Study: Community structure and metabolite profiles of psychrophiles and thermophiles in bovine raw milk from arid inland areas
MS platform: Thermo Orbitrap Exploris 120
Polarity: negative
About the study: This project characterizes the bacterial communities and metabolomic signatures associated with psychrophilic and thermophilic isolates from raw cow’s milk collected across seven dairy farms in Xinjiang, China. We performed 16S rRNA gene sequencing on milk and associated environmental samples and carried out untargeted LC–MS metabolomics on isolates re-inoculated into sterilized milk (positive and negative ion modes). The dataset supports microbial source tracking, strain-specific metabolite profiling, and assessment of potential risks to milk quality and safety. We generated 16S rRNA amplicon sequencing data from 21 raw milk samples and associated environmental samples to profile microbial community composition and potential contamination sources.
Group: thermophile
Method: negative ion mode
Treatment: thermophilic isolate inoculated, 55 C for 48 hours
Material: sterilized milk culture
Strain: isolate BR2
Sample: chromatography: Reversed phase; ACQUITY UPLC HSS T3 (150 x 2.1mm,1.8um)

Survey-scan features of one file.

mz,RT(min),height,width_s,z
676.4991,6.42,5.8e4,4,-
861.6454,6.42,4.7e4,5,-
367.3589,6.42,3.6e4,2,-
270.2164,6.43,6.8e4,7,-
733.0782,6.43,4.2e4,3,-
934.1877,6.43,1.5e5,2,1
328.1141,6.43,1.2e5,31,-
597.3157,6.43,1.1e5,25,-
409.2638,6.43,9.2e4,2,-
799.4125,6.43,6.7e4,8,-
765.1459,6.43,6.6e4,3,-
224.0284,6.43,6.2e4,2,-
141.9242,6.43,5.0e4,5,-
146.9940,6.43,4.2e4,6,-
833.6675,6.44,9.1e4,14,-
371.0671,6.44,7.0e4,4,-
907.1706,6.44,6.8e4,2,-
244.9861,6.44,6.7e4,6,-
612.1171,6.44,6.5e4,9,-
209.0675,6.44,6.2e4,10,-
483.3291,6.44,5.8e4,4,-
101.9123,6.44,5.8e4,2,-
464.3134,6.44,5.8e4,13,-
138.8905,6.44,5.5e4,10,-
639.2847,6.44,4.9e4,2,-
875.6751,6.44,4.8e4,2,-
575.4730,6.44,4.7e4,2,-
923.2045,6.44,4.6e4,3,-
718.5324,6.44,4.5e4,5,-
841.1811,6.44,1.0e5,3,-
463.0967,6.44,9.0e4,5,-
509.1710,6.44,7.4e4,5,-
756.5925,6.44,4.7e4,2,-
748.5260,6.44,4.4e4,6,-
779.4789,6.44,4.2e4,2,-
774.1355,6.44,4.2e4,6,-
563.0680,6.45,6.2e4,7,-
256.0735,6.45,4.6e4,3,-
742.1506,6.45,9.9e4,4,-
649.0231,6.45,8.9e4,2,-
649.1442,6.45,8.1e4,5,-
709.5153,6.45,7.9e4,7,-
349.2422,6.45,6.1e4,7,-
797.0906,6.45,5.5e4,2,-
838.2456,6.45,4.3e4,3,-
641.0930,6.45,4.0e4,8,-
829.1604,6.46,7.8e4,5,-
708.1526,6.46,4.9e4,3,-
297.0481,6.46,4.9e4,7,-
399.2764,6.46,4.5e4,2,-
412.2504,6.46,1.6e5,2,-
601.0197,6.46,5.7e4,2,-
630.3076,6.46,5.2e4,3,-
725.1184,6.46,4.2e4,2,-
373.0462,6.47,1.8e5,3,1
599.0224,6.47,8.6e4,3,-
325.0190,6.47,4.3e4,2,-
613.3915,6.47,4.0e4,1,-
731.4885,6.47,6.6e4,11,-
779.1448,6.47,5.5e4,2,-
182.9891,6.47,4.9e4,2,-
756.5902,6.48,3.6e4,2,-
806.1630,6.48,9.9e4,4,1
829.5813,6.48,5.2e4,3,-
762.4053,6.48,4.5e4,4,-
734.6095,6.48,4.2e4,3,-
475.3442,6.49,1.3e5,3,-
861.1028,6.49,6.9e4,4,-
641.2008,6.49,6.1e4,2,-
355.2283,6.49,5.9e4,2,-
913.7157,6.49,4.4e4,2,-
477.1308,6.49,4.4e4,5,-
713.1585,6.49,9.3e4,3,-
779.5663,6.49,6.6e4,12,-
889.0985,6.49,6.6e4,4,-
521.1758,6.49,5.7e4,7,-
509.3536,6.49,4.3e4,5,-
250.1457,6.49,3.5e4,2,-
463.3114,6.50,1.7e5,10,-
100.2465,6.50,9.2e4,5,-
741.5435,6.50,6.5e4,4,-
969.2043,6.50,6.1e4,1,-
696.4726,6.50,5.5e4,12,-
453.2903,6.50,4.8e4,1,-
821.5667,6.50,4.5e4,4,-
701.1617,6.50,4.3e4,4,-
156.9783,6.50,8.0e4,34,-
503.3966,6.50,7.6e4,6,-
453.1144,6.50,5.6e4,4,-
411.3855,6.50,5.5e4,7,-
539.0763,6.50,5.4e4,6,-
957.1853,6.50,9.3e4,4,-
707.1511,6.50,8.9e4,22,-
876.5086,6.50,8.2e4,9,-
262.1819,6.50,7.9e4,2,-
728.5315,6.50,5.1e4,3,-
359.0848,6.50,5.0e4,6,-
426.2013,6.51,7.8e4,9,-
294.8320,6.51,5.9e4,6,-
925.1150,6.51,5.9e4,3,-
